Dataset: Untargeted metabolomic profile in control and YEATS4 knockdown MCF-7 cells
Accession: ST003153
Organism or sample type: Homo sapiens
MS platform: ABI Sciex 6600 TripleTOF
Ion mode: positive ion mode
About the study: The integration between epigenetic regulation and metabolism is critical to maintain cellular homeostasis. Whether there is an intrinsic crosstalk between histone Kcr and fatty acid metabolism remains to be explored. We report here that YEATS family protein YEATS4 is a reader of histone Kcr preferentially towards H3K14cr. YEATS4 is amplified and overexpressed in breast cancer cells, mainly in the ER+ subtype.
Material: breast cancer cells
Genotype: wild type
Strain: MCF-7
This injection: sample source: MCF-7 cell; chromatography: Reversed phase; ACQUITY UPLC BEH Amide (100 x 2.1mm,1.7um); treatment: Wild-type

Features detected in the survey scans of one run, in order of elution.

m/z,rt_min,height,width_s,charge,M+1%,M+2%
688.520,1.85,2.5e4,10,1,49,-
692.552,1.86,8.5e4,10,1,45,-
690.535,1.86,3.1e4,9,1,39,-
304.311,1.88,1.6e4,3,1,22,-
678.537,1.89,7.0e5,6,1,33,7
676.520,1.90,7.5e4,7,1,37,-
700.518,1.90,1.6e4,8,1,41,-
226.189,2.01,4.8e4,10,1,12,-
884.654,2.03,2.0e4,3,1,50,-
832.623,2.05,1.1e5,3,1,49,-
862.671,2.06,4.1e4,3,1,51,21
830.604,2.06,2.0e4,4,1,53,-
808.622,2.07,3.7e5,3,1,40,16
806.606,2.07,2.8e5,3,1,44,-
167.098,2.07,2.4e4,6,-,-,-
834.638,2.09,9.4e4,5,1,50,-
804.591,2.09,8.4e4,3,1,44,-
794.603,2.09,1.8e4,4,1,45,-
780.588,2.10,3.9e5,3,1,43,-
782.604,2.10,3.9e5,3,1,42,-
778.573,2.11,9.7e4,3,1,46,-
768.584,2.11,2.3e4,5,1,37,-
790.571,2.11,1.9e4,3,1,52,-
786.635,2.12,3.7e5,3,1,44,11
784.619,2.12,2.6e5,3,1,41,-
754.569,2.12,1.1e5,5,1,45,-
766.571,2.12,5.3e4,3,1,46,-
772.617,2.13,6.6e4,3,1,45,28
764.556,2.13,3.1e4,4,1,54,-
770.600,2.13,1.7e4,3,1,42,-
758.604,2.14,1.8e6,3,1,44,-
756.587,2.14,2.2e5,4,1,44,-
746.601,2.15,1.4e5,4,1,42,12
744.588,2.15,1.4e5,3,1,40,-
230.256,2.15,1.2e5,6,1,15,2
738.538,2.15,3.4e4,4,1,42,-
732.587,2.16,2.8e6,3,1,35,9
730.573,2.16,1.8e6,3,1,44,-
752.553,2.16,4.5e4,5,1,45,-
740.553,2.16,1.8e4,5,1,50,-
736.524,2.16,1.5e4,4,1,51,-
718.570,2.18,2.4e5,3,1,39,20
728.550,2.18,2.2e4,6,1,48,-
704.555,2.19,2.5e6,3,1,36,18
726.537,2.19,6.3e4,3,1,38,-
702.538,2.19,5.5e4,3,1,41,-
692.552,2.20,7.8e4,4,1,42,11
716.552,2.20,4.5e4,4,1,54,-
714.533,2.20,1.5e4,4,1,53,-
690.535,2.21,2.8e4,4,1,39,-
678.539,2.22,6.9e5,3,1,33,7
676.519,2.22,7.0e4,3,1,36,-
688.521,2.22,4.1e4,3,1,35,-
700.519,2.22,3.1e4,3,1,34,-
252.119,2.27,2.4e4,5,1,13,-
230.257,2.29,1.2e5,3,1,13,1
123.059,2.29,1.5e4,18,-,-,-
331.218,2.36,6.1e4,5,1,14,4
428.390,2.36,4.1e4,5,1,22,3
426.375,2.38,2.1e5,5,1,22,-
400.361,2.43,2.8e5,5,1,21,3
263.095,2.44,1.8e4,3,1,15,-
398.344,2.45,1.5e5,5,1,21,-
386.341,2.49,1.5e4,5,1,25,-
136.067,2.50,1.6e6,6,1,5,-
119.039,2.50,6.2e4,6,-,-,-
436.372,2.50,2.1e4,6,1,28,7
428.389,2.52,3.0e4,3,1,28,-
426.375,2.53,1.4e5,3,1,27,-
372.326,2.53,1.4e5,4,1,23,3
434.356,2.54,8.0e4,5,1,25,-
331.218,2.55,1.0e5,3,1,17,3
370.309,2.55,2.7e4,4,1,24,-
508.397,2.55,2.2e4,6,1,28,8
703.605,2.56,1.0e5,4,1,38,-
701.590,2.56,7.6e4,3,1,44,-
113.038,2.56,3.4e4,4,1,5,-
400.359,2.57,2.3e5,3,1,21,3
408.340,2.57,6.9e4,4,1,21,4
675.572,2.57,5.1e4,4,1,38,-
398.344,2.59,1.1e5,3,1,22,-
480.365,2.59,4.2e4,4,1,25,4
705.615,2.59,1.5e4,5,-,-,-
137.051,2.63,1.1e6,5,1,4,-
436.371,2.63,2.5e4,3,1,24,5
344.293,2.63,2.3e4,4,1,21,-
466.348,2.63,1.9e4,5,1,25,5
372.325,2.64,1.2e5,3,1,22,3
434.357,2.64,5.3e4,4,1,25,-
114.070,2.65,7.8e5,4,1,4,-
404.157,2.66,1.8e4,4,1,21,4
370.309,2.66,1.7e4,4,-,-,-
268.115,2.67,3.3e6,5,1,8,1
703.605,2.67,4.0e4,3,1,38,-
701.589,2.67,3.1e4,3,1,42,-
408.339,2.69,3.8e4,3,1,21,-
372.093,2.69,3.2e4,6,1,26,6
675.572,2.69,2.5e4,3,1,41,-
520.360,2.69,1.9e4,3,-,-,-
267.119,2.70,2.3e4,4,-,-,-
497.363,2.71,3.9e4,3,1,25,-
550.409,2.73,3.2e4,4,-,-,-
344.293,2.73,2.3e4,3,-,-,-
494.344,2.74,1.3e5,4,1,26,-
466.346,2.74,2.2e4,3,1,26,-
524.393,2.76,3.8e5,3,1,24,4
522.379,2.77,6.3e5,4,1,24,-
480.330,2.77,2.3e4,4,1,31,-
158.122,2.78,1.9e4,3,1,10,-
510.377,2.79,3.5e4,5,1,25,5
144.085,2.79,2.4e4,3,-,-,-
520.362,2.79,1.8e4,4,1,28,-
508.360,2.80,1.5e4,5,1,25,-
146.122,2.81,4.4e4,3,-,-,-
277.128,2.81,1.6e4,3,1,24,-
496.362,2.82,1.3e6,3,1,22,3
550.409,2.82,2.6e4,3,1,33,-
494.345,2.83,2.0e5,5,1,27,-
524.394,2.84,2.3e5,3,1,26,5
522.378,2.87,3.7e5,3,1,24,-
144.085,2.89,1.6e4,3,-,-,-
468.328,2.90,1.1e5,7,1,24,4
110.069,2.93,3.1e5,3,1,6,-
494.344,2.93,1.6e5,3,-,-,-
185.104,2.93,1.0e5,3,1,8,-
82.072,2.93,2.2e4,3,-,-,-
126.026,2.93,1.8e4,3,-,-,-
482.345,2.94,6.8e4,3,1,22,4
354.159,2.94,5.3e4,3,1,20,3
223.052,2.95,1.5e4,3,-,-,-
480.329,2.96,1.1e5,3,1,21,-
454.312,3.01,6.3e4,4,1,22,3
452.296,3.02,2.3e4,6,1,20,-
288.229,3.05,5.9e4,4,1,13,2
260.198,3.38,4.7e5,3,1,11,1
137.050,3.39,6.6e4,5,1,5,-
291.082,3.39,3.7e4,5,1,12,2
307.056,3.39,3.2e4,5,1,10,9
269.098,3.39,1.6e4,5,1,14,3
124.043,3.40,1.2e5,3,1,6,-
256.975,3.49,3.5e4,27,1,7,-
152.062,3.51,1.6e5,4,1,5,-
174.045,3.51,3.5e4,4,1,5,-
207.121,3.52,3.1e4,4,-,-,-
271.086,3.61,2.7e4,4,1,10,-
128.990,3.61,2.0e4,8,1,4,-
170.018,3.61,1.8e4,8,1,6,-
272.197,3.61,1.6e4,3,1,15,-
200.055,3.67,4.4e5,3,1,7,28
154.048,3.67,3.4e5,3,1,7,30
118.069,3.67,2.4e4,4,-,-,-
304.224,3.69,1.9e4,3,1,16,-
246.180,3.71,2.4e6,3,1,11,1
266.149,3.71,4.3e4,3,1,18,-
187.103,3.72,3.4e4,3,1,12,-
112.054,3.75,3.1e4,3,1,6,-
244.102,3.75,2.2e4,3,-,-,-
173.135,3.78,3.9e4,4,1,8,-
244.164,3.86,3.5e4,3,1,11,-
120.085,3.92,2.4e6,4,1,6,-
166.093,3.92,9.7e5,4,1,7,1
103.057,3.92,1.9e5,4,1,8,-
369.127,3.92,1.3e5,4,1,19,3
264.064,3.92,5.3e4,5,1,12,-
131.053,3.92,2.8e4,4,-,-,-
572.161,3.92,1.7e4,4,-,-,-
77.040,3.92,1.6e4,4,-,-,-
534.211,3.92,1.6e4,3,1,27,-
107.052,3.92,1.5e4,4,-,-,-
188.078,3.93,6.8e5,3,1,10,1
205.104,3.93,1.7e5,3,1,12,1
146.065,3.93,5.0e4,3,1,10,-
408.140,3.93,4.1e4,3,1,24,-
149.065,3.93,3.5e4,3,1,10,-
159.097,3.93,3.5e4,3,1,11,-
204.041,3.93,3.2e4,5,-,-,-
118.069,3.93,2.3e4,3,-,-,-
144.085,3.93,1.9e4,4,-,-,-
132.084,3.93,1.7e4,3,1,6,-
232.164,3.95,6.6e6,4,1,9,1
463.320,3.95,1.2e5,3,1,21,-
173.087,3.95,9.7e4,4,1,9,-
254.146,3.96,2.2e4,2,1,17,-
256.974,3.98,2.8e4,5,1,14,-
335.141,4.04,2.2e4,6,1,16,-
132.107,4.05,5.2e5,4,1,5,-
86.100,4.05,3.8e5,4,1,5,-
301.156,4.05,1.9e5,3,1,11,-
230.079,4.05,9.1e4,5,1,8,-
244.088,4.05,6.6e4,4,1,9,-
470.205,4.05,2.8e4,3,1,20,-
211.082,4.05,2.4e4,6,1,8,-
135.125,4.05,2.3e4,4,-,-,-
235.605,4.05,2.2e4,4,2,20,-
170.055,4.05,1.8e4,5,-,-,-
89.117,4.05,1.6e4,4,-,-,-
304.174,4.05,1.5e4,4,-,-,-
319.166,4.05,1.4e4,4,-,-,-
306.094,4.07,2.9e5,4,1,9,1
322.069,4.07,1.9e5,4,-,-,-
152.062,4.07,8.0e4,5,1,5,-
284.110,4.07,4.1e4,5,-,-,-
158.123,4.13,2.9e4,4,-,-,-
159.118,4.13,1.6e4,3,-,-,-
256.975,4.18,3.1e4,8,1,6,-
223.116,4.18,2.8e4,4,1,15,-
243.192,4.22,1.5e4,3,1,14,35
132.106,4.23,3.5e5,3,1,5,-
301.156,4.23,1.8e5,3,1,10,2
230.079,4.23,9.2e4,6,1,8,-
470.204,4.23,2.6e4,3,1,24,5
211.082,4.23,2.2e4,7,1,9,-
235.605,4.23,1.8e4,4,-,-,-
170.054,4.23,1.5e4,7,1,9,-
104.111,4.24,1.7e6,7,1,5,-
86.099,4.24,3.8e5,3,1,5,-
221.194,4.24,2.1e5,3,1,10,1
118.090,4.25,3.0e5,3,1,5,-
220.126,4.26,3.4e5,3,-,-,-
242.108,4.26,3.6e4,3,-,-,-
258.075,4.26,2.8e4,3,-,-,-
202.115,4.26,2.3e4,3,1,18,-
212.082,4.32,4.7e4,4,1,11,-
328.051,4.32,1.7e4,23,1,13,-
124.028,4.33,1.7e4,20,-,-,-
218.147,4.34,4.6e6,4,1,10,1
159.071,4.34,1.1e5,4,1,8,1
435.289,4.34,3.7e4,3,-,-,-
321.250,4.34,3.6e4,3,-,-,-
316.120,4.34,1.9e4,4,-,-,-
240.130,4.34,1.6e4,3,1,14,-
85.030,4.34,1.5e4,4,-,-,-
133.036,4.36,1.1e5,4,1,7,6
248.036,4.36,4.3e4,4,1,11,6
188.012,4.36,4.3e4,4,1,10,6
319.112,4.36,2.7e4,4,-,-,-
150.063,4.37,1.5e5,4,1,6,8
330.073,4.44,1.9e4,3,1,13,-
98.978,4.45,1.2e5,19,1,2,-
71.954,4.45,1.7e4,19,-,-,-
256.975,4.46,6.3e4,17,1,6,-
140.006,4.46,3.1e4,20,-,-,-
198.094,4.49,6.9e4,3,1,7,-
288.996,4.58,5.4e4,4,1,7,10
163.975,4.58,4.5e4,4,-,-,-
126.027,4.59,1.3e6,3,1,2,3
501.086,4.59,1.0e5,3,1,12,19
251.046,4.59,1.0e5,3,-,-,-
626.108,4.59,9.1e4,3,1,16,21
414.016,4.59,7.2e4,4,1,10,11
108.014,4.59,6.6e4,3,-,-,-
395.040,4.59,5.0e4,3,2,24,-
376.067,4.59,2.9e4,3,1,11,-
751.127,4.59,2.7e4,3,1,28,29
773.110,4.59,2.6e4,3,1,21,27
876.147,4.59,2.1e4,3,1,28,32
270.020,4.59,1.6e4,4,-,-,-
523.069,4.59,1.5e4,4,1,18,19
280.060,4.63,2.3e4,3,1,15,-
345.056,4.63,1.7e4,3,-,-,-
182.088,4.64,6.4e5,3,1,8,-
305.138,4.64,4.9e5,3,1,14,1
136.080,4.64,4.7e5,3,1,7,-
165.061,4.64,4.4e5,3,-,-,-
123.048,4.64,1.5e5,3,-,-,-
119.053,4.64,8.9e4,3,-,-,-
147.049,4.64,8.4e4,3,1,8,-
91.057,4.64,3.9e4,4,1,6,-
95.052,4.64,2.1e4,3,1,8,-
401.119,4.64,1.6e4,3,-,-,-
337.121,4.64,1.5e4,2,1,14,-
113.003,4.65,5.9e4,3,-,-,-
187.042,4.65,3.3e4,3,-,-,-
216.062,4.65,1.7e4,8,-,-,-
406.074,4.65,1.7e4,3,1,13,-
209.028,4.65,1.5e4,4,-,-,-
72.084,4.66,3.8e5,4,1,3,-
118.090,4.66,2.3e5,4,-,-,-
285.087,4.66,6.6e4,3,-,-,-
130.054,4.66,5.2e4,3,1,6,-
349.085,4.66,3.0e4,3,-,-,-
84.047,4.66,1.7e4,3,-,-,-
241.089,4.68,9.9e4,3,1,7,-
219.106,4.68,5.4e4,3,-,-,-
229.164,4.70,8.5e4,4,-,-,-
241.164,4.76,1.4e5,5,1,11,-
407.254,4.76,8.8e4,3,1,23,6
204.131,4.77,5.6e6,5,1,7,1
145.054,4.77,8.6e4,5,1,7,-
85.031,4.77,4.0e4,5,-,-,-
144.106,4.77,1.8e4,5,-,-,-
262.175,4.77,4.9e4,4,-,-,-
141.070,4.79,1.8e4,3,1,6,-
188.080,4.80,1.0e5,6,1,10,5
309.151,4.82,8.1e4,6,1,17,6
116.074,4.85,1.2e6,8,1,5,-
70.067,4.85,6.9e5,7,1,4,-
269.091,4.85,7.8e4,3,1,11,-
384.160,4.85,5.8e4,3,1,19,-
214.047,4.85,3.5e4,4,1,7,-
368.181,4.85,1.6e4,3,1,34,16
189.093,4.89,4.3e4,3,-,-,-
130.054,4.89,1.8e4,3,-,-,-
157.102,4.90,1.9e4,3,-,-,-
198.094,4.92,1.6e4,3,1,10,-
120.105,4.94,2.6e4,11,-,-,-
248.159,4.99,2.7e4,3,1,12,-
314.800,5.02,3.1e4,9,-,-,-
191.989,5.04,2.0e4,4,-,-,-
176.883,5.05,6.0e5,6,1,1,19
234.926,5.05,1.8e5,4,1,4,19
136.944,5.05,1.7e5,4,1,2,14
332.908,5.05,7.3e4,3,1,7,27
290.894,5.05,4.6e4,4,-,-,-
372.844,5.05,3.5e4,4,1,5,-
192.913,5.05,3.4e4,4,-,-,-
470.826,5.05,2.4e4,4,1,9,-
568.807,5.05,1.9e4,4,1,13,-
94.932,5.07,3.4e4,9,-,-,-
330.831,5.07,3.0e4,6,1,4,-
232.850,5.07,1.6e4,9,-,-,-
412.781,5.07,1.5e4,7,1,6,-
124.091,5.15,2.1e4,7,1,8,-
161.098,5.17,3.8e4,4,1,6,1
117.070,5.19,4.8e4,4,-,-,-
70.067,5.20,3.8e4,15,1,4,-
116.074,5.21,7.2e4,14,-,-,-
120.105,5.22,2.6e4,20,1,6,-
131.122,5.25,4.6e4,6,1,6,-
114.095,5.25,4.3e4,6,1,6,-
72.083,5.25,1.5e4,14,1,5,-
118.090,5.26,1.5e4,18,-,-,-
187.115,5.30,7.1e4,4,-,-,-
417.263,5.30,5.9e4,4,1,17,-
98.978,5.31,1.6e4,19,-,-,-
170.124,5.34,4.3e4,3,1,10,-
110.030,5.36,3.1e4,3,-,-,-
351.083,5.38,5.9e4,4,1,9,6
86.063,5.38,1.9e4,3,-,-,-
203.146,5.41,8.5e4,3,1,8,-
90.058,5.42,1.7e5,6,-,-,-
170.038,5.42,2.5e4,6,-,-,-
132.082,5.43,3.6e6,3,1,3,-
263.156,5.43,8.1e4,4,1,12,-
247.068,5.44,9.1e4,2,1,7,-
114.070,5.44,2.6e4,5,-,-,-
173.027,5.44,1.8e4,2,-,-,-
154.064,5.44,1.8e4,5,-,-,-
120.070,5.48,4.0e5,3,1,5,-
74.062,5.48,1.7e5,3,1,3,-
102.058,5.48,1.2e5,3,1,5,-
247.150,5.48,4.2e4,3,-,-,-
351.081,5.48,2.2e4,3,-,-,-
188.110,5.49,7.6e4,3,-,-,-
335.109,5.49,1.7e4,5,1,11,-
305.083,5.51,1.4e5,3,-,-,-
162.119,5.52,5.3e5,3,1,6,-
164.036,5.52,3.3e5,3,1,4,-
387.090,5.52,3.3e4,3,-,-,-
268.026,5.52,3.1e4,4,-,-,-
327.064,5.52,3.0e4,2,-,-,-
352.013,5.54,4.0e4,5,-,-,-
184.101,5.55,1.1e5,5,1,6,-
328.049,5.55,7.0e4,7,1,9,-
134.023,5.55,3.4e4,8,-,-,-
574.069,5.56,1.7e4,4,1,20,-
492.062,5.56,1.5e4,5,-,-,-
269.010,5.57,1.9e6,4,1,5,1
187.003,5.57,9.1e5,5,1,4,1
433.024,5.57,4.3e5,4,1,11,2
515.030,5.57,4.2e5,4,1,13,3
292.972,5.57,3.2e5,6,1,5,2
538.993,5.57,2.8e5,4,1,11,-
456.986,5.57,2.3e5,4,1,9,-
621.000,5.57,2.1e5,4,1,13,-
597.037,5.57,2.0e5,4,1,19,4
104.996,5.57,2.0e5,7,1,3,-
703.007,5.57,1.7e5,4,1,15,-
374.979,5.57,1.7e5,6,1,7,-
226.997,5.57,1.6e5,7,1,4,-
679.045,5.57,1.4e5,3,1,18,5
351.017,5.57,1.3e5,4,-,-,-
785.016,5.57,1.2e5,4,1,19,-
644.963,5.57,8.9e4,5,1,14,-
761.050,5.57,8.6e4,3,1,27,7
726.969,5.57,8.4e4,4,1,16,-
867.021,5.57,7.9e4,4,1,23,-
808.975,5.57,7.6e4,4,1,18,-
843.059,5.57,6.3e4,3,1,28,7
949.028,5.57,5.3e4,4,1,26,-
298.037,5.57,4.5e4,6,1,9,-
890.984,5.57,4.0e4,4,1,23,-
568.016,5.57,3.5e4,4,1,13,-
925.067,5.57,3.2e4,3,1,37,9
578.987,5.57,3.2e4,5,-,-,-
972.990,5.57,3.2e4,4,1,26,-
591.976,5.57,2.8e4,4,2,36,-
550.972,5.57,2.7e4,4,2,39,-
509.971,5.57,2.7e4,4,-,-,-
673.984,5.57,2.6e4,4,1,17,-
